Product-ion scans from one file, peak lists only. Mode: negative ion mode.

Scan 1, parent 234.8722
59.0109/28
76.9662/8
76.9736/4
78.9544/12
96.9545/4
136.9322/4
138.9309/12
154.9455/21
156.8918/26
156.9446/30
168.9818/4
174.9482/4
178.1059/8
191.0328/4
198.9057/12
207.1355/8
216.8585/100
216.9101/12

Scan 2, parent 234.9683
59.0141/7
61.9855/3
76.9675/5
78.9557/100
96.9600/3
120.9681/3
136.9322/5
138.9243/8
154.9438/5
156.8936/3
156.9323/24
198.8997/7
216.8584/7
216.9039/5

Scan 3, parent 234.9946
59.0099/10
96.9546/100
156.8902/10
156.9447/40
168.9874/10
216.8586/20
216.9020/10

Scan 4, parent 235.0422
59.0099/5
61.9834/5
76.9664/5
79.9538/7
80.9606/7
96.9588/7
126.9079/10
138.9279/7
143.1063/5
156.9413/5
156.9589/5
171.0768/5
196.9007/10
198.9001/100
214.9108/15
216.8650/7
216.9084/98
220.1459/7

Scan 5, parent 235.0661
45.9896/33
59.0100/100
61.9835/33
93.0332/100
96.9562/67
121.0349/33
135.0251/33
137.0214/33
156.9416/100
168.9843/67
172.9873/33
196.8991/33
198.9025/33
207.1342/33
216.9130/33

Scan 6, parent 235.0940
61.9856/100

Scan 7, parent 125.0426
59.0110/100

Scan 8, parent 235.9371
41.9955/8
45.9894/4
59.0120/21
61.9854/28
63.9582/8
70.0268/13
79.9536/21
80.9616/28
84.0069/4
98.0225/100
124.0067/46
130.0500/8
148.0470/13
149.9841/8
177.0215/13
177.0868/28
192.1123/21
217.0836/8

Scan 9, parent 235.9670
61.9844/100
79.9550/4
162.0386/4

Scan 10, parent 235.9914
42.0001/11
61.9844/100

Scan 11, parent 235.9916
41.9956/34
61.9866/100
78.9520/34
96.9532/66
217.8557/34

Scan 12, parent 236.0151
42.0002/27
59.0100/7
61.9856/100
78.9559/76
96.9616/7
137.9622/7
137.9870/14
139.9319/7
217.9057/14

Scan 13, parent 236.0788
41.0104/15
41.9965/29
61.9845/35
66.0065/24
68.0210/12
69.0069/15
96.0176/17
119.0319/67
122.0309/24
133.0450/19
138.0364/25
147.0267/24
150.0326/15
164.0525/100
166.0587/17
166.0695/15
175.0674/15
176.0545/18

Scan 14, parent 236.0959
59.0120/6
61.9866/17
79.9536/100
126.1233/6
126.9013/8
177.0812/4
199.9001/12
217.9113/8

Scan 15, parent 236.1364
59.0109/17
61.9843/33
66.0064/3
79.9549/100
96.9545/6
126.1171/3
126.1297/9
126.9014/9
128.1340/3
136.9339/3
164.1025/3
176.0616/3
177.0795/3
192.1086/6
199.8963/6
199.9122/6
217.9052/9
217.9239/6

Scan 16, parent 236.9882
42.9970/100
59.0098/11
102.9629/3
115.0007/4
116.9225/4
120.9742/29
138.9854/30
174.9703/4

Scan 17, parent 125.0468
41.9956/100
61.9856/12
65.9963/6
80.0216/3
82.0372/8
108.0179/3

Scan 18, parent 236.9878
42.9970/100
59.0098/11
102.9629/3
115.0007/4
116.9225/4
120.9742/29
138.9854/30
174.9703/4

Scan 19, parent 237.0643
88.0369/100
112.0354/11
115.0839/68
157.0944/9
159.0754/7
201.0847/12

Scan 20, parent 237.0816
59.0122/30
61.9857/23
79.9539/100
80.9619/8
93.9693/3
106.9794/20
114.9681/3
116.9260/8
158.9587/9
176.9642/3
193.0573/5
207.0775/3
235.0753/3

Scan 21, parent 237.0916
59.0110/25
61.9856/23
79.9538/100
80.9644/4
106.9778/6
158.9604/10
193.0611/6
207.0794/3
237.0886/51

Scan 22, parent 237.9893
59.0078/51
61.9845/100
78.9558/51

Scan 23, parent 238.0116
59.0121/20
61.9867/100
70.9930/20
72.0038/40
114.9815/20

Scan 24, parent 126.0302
41.9964/100
61.9822/20
63.9919/20

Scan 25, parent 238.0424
61.9845/56
72.0050/22
89.0336/100
115.0086/4
132.0387/11

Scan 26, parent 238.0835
40.0156/5
41.0095/5
41.9956/5
46.9930/100
58.0268/5
59.0099/79
60.0132/14
61.9834/77
70.0258/9
71.0096/5
72.0157/5
84.0418/35
98.0227/61
128.0342/38
132.0112/9
164.0471/9
166.0568/14
219.8610/14

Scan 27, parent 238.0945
61.9867/100
119.0303/51
122.0338/51
123.0355/51
148.0303/51
149.0374/51
194.0505/51

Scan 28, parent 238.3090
74.9876/18
91.0195/10
149.0080/7
206.9941/4
223.0276/100

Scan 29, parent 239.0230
59.0110/100
71.0107/4
85.0259/6
87.0064/21
99.0043/4
101.0219/3
117.0152/4
125.0214/5
141.0158/3
161.0418/16
179.0547/11

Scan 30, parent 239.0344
59.0111/4
61.9845/100
74.9878/5
91.0210/5
223.0240/27

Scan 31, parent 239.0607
74.9887/24
91.0194/12
149.0080/8
206.9941/5
223.0297/100

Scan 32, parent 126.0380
41.9955/100
42.9989/19

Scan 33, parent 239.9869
41.9957/41
55.0272/17
61.9846/17
74.9878/10
91.0184/7
108.0180/14
111.0161/74
123.0279/10
124.0462/10
140.0449/100
150.0258/7
152.0466/7
160.0360/10
179.0232/7
180.0270/7
193.0358/69
194.0391/14
224.0225/31

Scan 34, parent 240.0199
59.9643/9
61.9844/9
74.9864/12
75.9860/6
91.0195/9
149.0030/9
150.0083/6
207.9966/6
224.0283/100
233.1512/6

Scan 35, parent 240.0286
41.9956/6
46.9911/6
59.0111/12
61.9867/100
64.9485/6
70.9942/24
72.0038/6
74.9866/45
75.9849/6
78.9559/49
82.0283/6
91.0197/18
92.0183/6
96.9644/30
105.0135/6
114.9801/6
149.0068/12
224.0247/86

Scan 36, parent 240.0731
41.9956/71
61.9845/100
74.9878/17
75.9861/17
78.9135/7
86.0213/7
110.0308/37
124.0494/10
126.0277/7
144.1119/7
150.0018/7
153.0413/20
156.0464/7
167.0510/7
207.9952/7
223.0200/10
224.0268/91
224.0562/7

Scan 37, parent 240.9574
59.0067/8
74.9865/8
78.9583/100
91.0142/8
93.0168/16
96.9725/16
149.0031/16
151.0049/8
158.9212/16
222.8540/24
225.0228/39

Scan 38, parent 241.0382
59.0099/5
74.9877/30
134.9547/6
149.0082/54
150.9859/16
206.9943/8
208.9772/16
223.0278/100
225.0059/6

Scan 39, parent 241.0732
41.9954/78
59.0119/4
74.9863/5
92.0462/5
93.0517/4
148.0350/5
149.0404/7
170.0649/4
181.0688/4
198.0654/100
222.8556/5
222.9876/4
225.0245/12
241.0706/17

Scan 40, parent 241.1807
41.9938/14
59.0067/14
61.9844/100
74.9913/42
76.9811/14
79.9525/28
93.0154/28
120.9744/14
143.0944/14
143.1078/42
145.0360/28
149.0048/28
157.1152/14
162.8916/14
181.1107/14
184.0053/71
208.9975/14
225.0270/71

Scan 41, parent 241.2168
59.0131/11
59.9643/11
61.9855/7
73.0252/4
74.9877/39
76.9835/4
91.0155/7
134.9530/14
149.0082/60
150.9877/18
151.0015/7
206.9943/11
208.9772/18
222.8582/7
223.0258/100
225.0060/14
225.0228/18
241.2149/72

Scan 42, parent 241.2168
41.9973/20
59.0098/40
61.9634/20
61.9844/40
74.9901/40
76.9860/20
77.0389/40
79.9549/20
83.0466/20
93.0126/60
96.9573/40
148.0353/40
150.9997/40
153.0652/40
155.9900/40
184.0015/40
225.0186/80
241.2171/100

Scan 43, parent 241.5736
74.9876/21
75.9884/10
76.9822/8
79.9537/13
91.0181/9
92.0221/4
93.0153/5
94.0207/4
151.0066/4
183.9995/28
184.9962/16
209.9904/5
225.0185/15
226.0256/100

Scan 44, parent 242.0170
40.0155/20
41.9982/40
59.0098/80
61.9832/20
61.9888/20
64.0166/20
68.9928/20
73.0263/40
74.9888/40
109.0130/60
122.0228/60
149.0064/40
150.0014/80
153.0114/40
170.0011/40
185.0000/80
224.0283/80
226.0213/100

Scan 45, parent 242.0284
59.0088/9
61.9844/9
72.0048/9
74.0212/54
104.0307/100
115.0008/28
127.0437/9
226.0255/9

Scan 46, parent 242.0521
59.0110/3
61.9855/100

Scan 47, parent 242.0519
61.9855/100

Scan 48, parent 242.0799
59.0110/23
61.9834/15
72.0050/8
74.0214/23
78.9546/100
104.0352/38
152.9926/23
168.0424/23
226.0197/8

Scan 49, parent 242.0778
59.0111/50
61.9823/50
88.0396/100
113.0327/50
115.0012/50
132.0275/100
133.0289/50

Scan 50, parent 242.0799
59.0109/100
78.9545/57
122.9810/4

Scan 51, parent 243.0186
59.0110/100
61.9845/5
68.9918/18
74.9865/7
94.9797/5
110.0307/5
112.9848/43
134.9516/7
149.0084/5
150.9844/24
151.0051/5
164.8945/5
208.9775/87
210.9617/5
224.8611/10
225.0041/27
225.0420/5
227.0332/5

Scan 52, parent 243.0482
59.0100/38
61.9856/4
68.9930/7
89.0229/100
112.9819/5

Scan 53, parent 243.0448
59.0110/100
61.9845/14
65.0118/3
68.9941/13
85.0260/8
90.0158/3
93.0290/11
94.9769/6
96.9906/3
112.9818/31
129.0156/10
137.0195/6
144.0393/5

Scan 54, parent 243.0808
41.9955/87
59.0109/100
61.9866/6
68.0463/8
68.9917/11
95.0219/6
105.0161/34
112.9816/14
122.0957/21
139.0534/6
153.0999/8
154.0823/6
156.0828/14
166.0854/16
179.0828/6
200.0729/8
243.0792/8

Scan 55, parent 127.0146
41.9964/100
59.0098/34
59.0152/34
79.9511/34

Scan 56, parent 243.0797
41.9965/6
59.0110/34
61.9867/100
68.9917/8
112.9832/6
148.0336/8
149.0374/14
198.0658/6
208.9691/8

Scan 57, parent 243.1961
41.9957/12
44.9950/6
59.0100/100
61.9857/31
68.9954/18
112.9820/18
115.0779/6
183.1351/6
196.9050/6
198.0584/12
199.0627/6
214.9111/6
224.8592/6
225.0107/12
233.1540/18
233.1669/12

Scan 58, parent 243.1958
41.9957/12
44.9950/6
59.0100/100
61.9857/31
68.9954/18
112.9820/18
115.0779/6
183.1351/6
196.9050/6
198.0584/12
199.0627/6
214.9111/6
224.8592/6
225.0107/12
233.1540/18
233.1669/12

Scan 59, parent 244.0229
59.0122/18
60.0133/6
61.9823/12
78.9572/100
96.9630/31
138.9776/6
225.8616/12

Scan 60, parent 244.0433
55.0147/5
59.0089/15
73.0264/100
88.0394/10
99.0044/5
104.0308/5
114.9980/5
117.0153/70
119.9751/5
132.0241/5
138.9924/5

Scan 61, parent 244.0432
41.9938/25
61.9845/50
108.0471/50
112.9818/25
120.0397/25
138.0529/100
182.0373/25
209.9663/25
223.0260/25

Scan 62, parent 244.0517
59.0088/50
61.9867/100
106.0381/25

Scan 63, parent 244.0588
59.0088/50
61.9867/100
106.0381/25

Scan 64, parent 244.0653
59.0088/50
61.9867/100
106.0381/25

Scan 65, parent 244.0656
59.0088/50
61.9867/100
106.0381/25
